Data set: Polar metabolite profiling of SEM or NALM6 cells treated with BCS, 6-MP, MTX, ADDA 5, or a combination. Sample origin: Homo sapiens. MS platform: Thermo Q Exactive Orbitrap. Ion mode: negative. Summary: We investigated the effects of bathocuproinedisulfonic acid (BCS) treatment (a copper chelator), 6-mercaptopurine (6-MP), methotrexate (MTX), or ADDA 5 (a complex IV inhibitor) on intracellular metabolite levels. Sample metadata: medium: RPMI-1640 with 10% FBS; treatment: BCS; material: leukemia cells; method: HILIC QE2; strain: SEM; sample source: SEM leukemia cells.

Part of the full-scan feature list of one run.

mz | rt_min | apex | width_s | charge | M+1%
105.758 | 11.18 | 2.0e5 | 22 | - | -
289.115 | 11.18 | 2.0e5 | 7 | - | -
135.046 | 11.18 | 1.9e5 | 7 | - | -
458.040 | 11.20 | 1.7e5 | 16 | - | -
279.053 | 11.21 | 1.1e6 | 31 | 1 | 11
104.036 | 11.21 | 3.8e5 | 13 | - | -
307.989 | 11.21 | 2.3e5 | 6 | - | -
176.021 | 11.21 | 2.0e5 | 12 | - | -
319.044 | 11.23 | 5.8e5 | 21 | - | -
266.052 | 11.23 | 2.7e5 | 12 | - | -
364.072 | 11.23 | 2.3e5 | 23 | - | -
199.171 | 11.23 | 2.3e5 | 29 | - | -
380.064 | 11.23 | 2.0e5 | 17 | - | -
233.155 | 11.23 | 1.9e5 | 9 | - | -
261.073 | 11.23 | 1.7e5 | 17 | - | -
527.066 | 11.23 | 1.7e5 | 19 | - | -
185.113 | 11.23 | 1.7e5 | 483 | - | -
96.960 | 11.26 | 5.2e5 | 16 | - | -
334.041 | 11.26 | 3.3e5 | 10 | - | -
369.012 | 11.26 | 1.7e5 | 15 | - | -
117.021 | 11.28 | 1.0e6 | 9 | - | -
291.083 | 11.28 | 8.0e5 | 34 | - | -
309.047 | 11.28 | 3.8e5 | 13 | 1 | 7
363.038 | 11.28 | 3.5e5 | 19 | - | -
362.051 | 11.28 | 2.6e5 | 10 | - | -
368.008 | 11.30 | 7.6e5 | 15 | - | -
94.981 | 11.30 | 2.7e6 | 4 | - | -
317.015 | 11.30 | 4.0e5 | 10 | - | -
459.001 | 11.30 | 2.9e5 | 30 | - | -
704.003 | 11.30 | 2.1e5 | 12 | - | -
352.041 | 11.30 | 2.1e5 | 31 | 1 | 24
234.062 | 11.30 | 1.7e5 | 15 | - | -
177.005 | 11.30 | 1.7e5 | 10 | - | -
228.997 | 11.32 | 6.6e5 | 47 | 1 | 10
335.073 | 11.33 | 1.0e6 | 13 | 1 | 16
241.012 | 11.33 | 7.9e5 | 12 | 1 | 6
99.009 | 11.33 | 5.0e5 | 7 | - | -
333.057 | 11.33 | 2.0e5 | 14 | - | -
88.040 | 11.35 | 7.5e5 | 12 | - | -
357.970 | 11.35 | 6.6e5 | 15 | 1 | 17
76.970 | 11.35 | 3.8e5 | 136 | - | -
71.014 | 11.35 | 3.2e5 | 42 | - | -
96.960 | 11.38 | 7.0e5 | 12 | - | -
127.005 | 11.38 | 6.7e5 | 9 | - | -
158.011 | 11.38 | 5.8e5 | 16 | - | -
114.021 | 11.38 | 4.0e5 | 13 | - | -
417.059 | 11.38 | 1.8e5 | 9 | - | -
201.053 | 11.40 | 1.3e6 | 12 | 1 | 9
87.009 | 11.40 | 1.0e6 | 7 | - | -
135.026 | 11.40 | 8.5e5 | 9 | - | -
157.027 | 11.40 | 2.0e5 | 13 | - | -
391.033 | 11.42 | 3.0e5 | 14 | - | -
261.949 | 11.45 | 9.3e5 | 17 | 1 | 10
94.981 | 11.45 | 2.7e6 | 30 | - | -
88.988 | 11.45 | 9.9e5 | 9 | - | -
341.073 | 11.45 | 9.6e5 | 12 | 1 | 17
372.004 | 11.45 | 2.2e5 | 15 | - | -
421.043 | 11.48 | 9.5e5 | 28 | - | -
359.074 | 11.50 | 7.3e5 | 17 | 1 | 12
285.073 | 11.50 | 6.9e5 | 9 | 1 | 12
99.009 | 11.50 | 4.5e5 | 7 | - | -
403.032 | 11.52 | 4.2e5 | 22 | - | -
128.000 | 11.53 | 2.4e6 | 39 | - | -
303.084 | 11.53 | 8.9e5 | 12 | 1 | 16
237.026 | 11.53 | 3.7e5 | 24 | - | -
360.058 | 11.53 | 2.8e5 | 22 | - | -
214.017 | 11.53 | 2.0e5 | 42 | - | -
154.976 | 11.53 | 2.0e5 | 13 | - | -
405.031 | 11.55 | 2.5e5 | 19 | - | -
206.031 | 11.55 | 9.3e5 | 16 | - | -
96.960 | 11.55 | 8.0e5 | 7 | - | -
188.021 | 11.55 | 7.7e5 | 34 | - | -
184.987 | 11.55 | 4.2e5 | 16 | - | -
451.073 | 11.55 | 3.1e5 | 17 | - | -
403.044 | 11.55 | 1.7e5 | 13 | - | -
334.010 | 11.58 | 1.2e6 | 11 | - | -
235.046 | 11.58 | 3.4e5 | 15 | - | -
402.011 | 11.58 | 3.1e5 | 14 | 1 | 13
134.990 | 11.58 | 2.8e5 | 9 | - | -
78.959 | 11.58 | 2.7e5 | 18 | - | -
275.041 | 11.58 | 1.7e5 | 18 | - | -
404.028 | 11.60 | 1.7e6 | 22 | - | -
149.010 | 11.60 | 8.0e5 | 13 | - | -
263.022 | 11.60 | 5.2e5 | 12 | 1 | 10
336.010 | 11.60 | 5.0e5 | 12 | - | -
488.051 | 11.60 | 4.5e5 | 18 | - | -
72.993 | 11.60 | 3.9e5 | 25 | - | -
334.022 | 11.60 | 3.8e5 | 12 | 1 | 16
293.050 | 11.60 | 2.1e5 | 22 | - | -
246.990 | 11.60 | 2.0e5 | 9 | - | -
350.054 | 11.60 | 1.7e5 | 22 | - | -
135.026 | 11.63 | 5.0e5 | 13 | - | -
365.018 | 11.63 | 2.1e5 | 12 | - | -
335.043 | 11.64 | 2.3e5 | 21 | - | -
88.988 | 11.65 | 1.2e6 | 10 | - | -
219.063 | 11.65 | 2.5e5 | 10 | - | -
263.052 | 11.65 | 1.9e5 | 9 | - | -
88.004 | 11.68 | 3.1e5 | 103 | - | -
254.979 | 11.68 | 2.3e5 | 18 | - | -
100.988 | 11.70 | 5.5e5 | 4 | - | -
134.990 | 11.70 | 2.2e5 | 12 | - | -
265.056 | 11.70 | 1.9e5 | 10 | - | -
343.031 | 11.72 | 1.9e5 | 13 | - | -
406.044 | 11.72 | 7.6e5 | 15 | - | -
337.022 | 11.72 | 4.9e5 | 9 | 1 | 12
440.998 | 11.72 | 4.0e5 | 10 | 1 | 18
155.002 | 11.72 | 3.7e5 | 78 | - | -
450.089 | 11.72 | 2.1e5 | 16 | - | -
353.053 | 11.72 | 1.9e5 | 12 | - | -
179.021 | 11.72 | 1.9e5 | 12 | - | -
367.050 | 11.74 | 2.5e5 | 11 | 1 | 14
424.042 | 11.75 | 2.0e6 | 10 | - | -
96.970 | 11.75 | 7.2e5 | 56 | - | -
313.004 | 11.75 | 7.2e5 | 36 | - | -
578.960 | 11.75 | 6.7e5 | 18 | 1 | 25
348.057 | 11.75 | 3.5e5 | 16 | - | -
365.036 | 11.75 | 3.4e5 | 12 | 1 | 19
285.025 | 11.75 | 2.5e5 | 12 | - | -
517.997 | 11.75 | 2.3e5 | 19 | - | -
312.008 | 11.75 | 2.2e5 | 27 | - | -
193.036 | 11.75 | 1.8e5 | 13 | - | -
333.047 | 11.75 | 1.7e5 | 22 | - | -
424.054 | 11.77 | 1.2e6 | 18 | - | -
409.043 | 11.77 | 4.3e5 | 36 | 1 | 13
439.034 | 11.77 | 3.6e5 | 10 | 1 | 17
423.058 | 11.77 | 3.5e5 | 16 | - | -
405.047 | 11.77 | 2.1e5 | 13 | - | -
417.053 | 11.77 | 2.0e5 | 10 | - | -
267.036 | 11.77 | 1.0e6 | 12 | 1 | 12
409.099 | 11.77 | 1.0e6 | 18 | 1 | 18
381.079 | 11.77 | 4.5e5 | 16 | - | -
168.982 | 11.77 | 3.5e5 | 9 | - | -
143.109 | 11.77 | 3.1e5 | 445 | - | -
383.064 | 11.77 | 2.4e5 | 8 | 1 | 27
397.062 | 11.77 | 1.7e5 | 21 | - | -
426.057 | 11.80 | 2.9e6 | 10 | - | -
362.084 | 11.80 | 2.0e6 | 13 | 1 | 17
87.009 | 11.80 | 1.8e6 | 12 | - | -
572.123 | 11.80 | 2.8e5 | 9 | 1 | 16
290.099 | 11.80 | 2.3e5 | 14 | 1 | 17
460.052 | 11.80 | 2.1e5 | 13 | - | -
126.021 | 11.80 | 2.0e5 | 43 | - | -
279.036 | 11.82 | 3.0e5 | 11 | - | -
318.094 | 11.82 | 1.8e5 | 15 | - | -
441.050 | 11.82 | 9.7e5 | 9 | 1 | 15
111.010 | 11.82 | 9.6e5 | 96 | - | -
443.014 | 11.82 | 9.5e5 | 13 | 1 | 21
232.015 | 11.82 | 1.9e5 | 9 | - | -
418.960 | 11.85 | 6.2e5 | 12 | 1 | 19
651.077 | 11.85 | 2.4e5 | 7 | 1 | 30
439.021 | 11.85 | 2.0e5 | 12 | - | -
173.027 | 11.85 | 1.9e5 | 13 | - | -
321.008 | 11.85 | 1.8e5 | 17 | 1 | 30
306.015 | 11.87 | 2.5e6 | 12 | - | -
304.000 | 11.87 | 5.7e5 | 10 | - | -
340.982 | 11.87 | 3.9e5 | 15 | - | -
304.996 | 11.87 | 2.0e6 | 10 | - | -
263.022 | 11.87 | 1.2e6 | 12 | - | -
336.057 | 11.87 | 7.8e5 | 18 | 1 | 17
242.031 | 11.87 | 7.1e5 | 12 | 1 | 11
245.011 | 11.87 | 6.1e5 | 11 | - | -
235.027 | 11.87 | 3.5e5 | 15 | - | -
262.025 | 11.87 | 3.0e5 | 10 | - | -
611.147 | 11.87 | 2.8e5 | 13 | 1 | 23
320.994 | 11.87 | 2.3e5 | 12 | 1 | 36
148.034 | 11.87 | 1.9e5 | 18 | - | -
338.966 | 11.87 | 1.8e5 | 16 | - | -
277.018 | 11.87 | 1.7e5 | 18 | - | -
322.971 | 11.89 | 1.5e6 | 12 | - | -
115.005 | 11.90 | 2.9e6 | 6 | - | -
75.009 | 11.90 | 2.9e6 | 6 | - | -
163.026 | 11.90 | 2.7e6 | 6 | - | -
87.009 | 11.90 | 2.4e6 | 9 | - | -
306.986 | 11.90 | 2.3e6 | 3 | 1 | 15
132.032 | 11.90 | 2.3e6 | 6 | - | -
96.960 | 11.90 | 2.0e6 | 9 | - | -
152.990 | 11.90 | 1.9e6 | 6 | - | -
423.022 | 11.90 | 1.8e6 | 3 | - | -
265.020 | 11.90 | 1.8e6 | 6 | - | -
138.987 | 11.90 | 1.6e6 | 6 | - | -
133.016 | 11.90 | 1.4e6 | 43 | - | -
146.047 | 11.90 | 1.3e6 | 6 | - | -
201.053 | 11.90 | 9.3e5 | 19 | 1 | 12
164.058 | 11.90 | 7.2e5 | 6 | - | -
135.058 | 11.90 | 6.5e5 | 6 | - | -
364.991 | 11.90 | 6.4e5 | 3 | - | -
233.011 | 11.90 | 5.8e5 | 12 | - | -
99.009 | 11.90 | 5.6e5 | 92 | - | -
305.063 | 11.90 | 5.4e5 | 12 | 1 | 13
273.006 | 11.90 | 5.2e5 | 6 | - | -
422.026 | 11.90 | 4.5e5 | 4 | - | -
171.007 | 11.90 | 3.9e5 | 6 | - | -
393.048 | 11.90 | 3.6e5 | 3 | - | -
381.048 | 11.90 | 3.6e5 | 3 | - | -
345.058 | 11.90 | 3.3e5 | 22 | - | -
165.050 | 11.90 | 3.2e5 | 9 | - | -
391.033 | 11.90 | 3.1e5 | 4 | - | -
161.028 | 11.90 | 2.9e5 | 10 | - | -
276.072 | 11.90 | 2.6e5 | 3 | - | -
407.027 | 11.90 | 2.6e5 | 3 | - | -
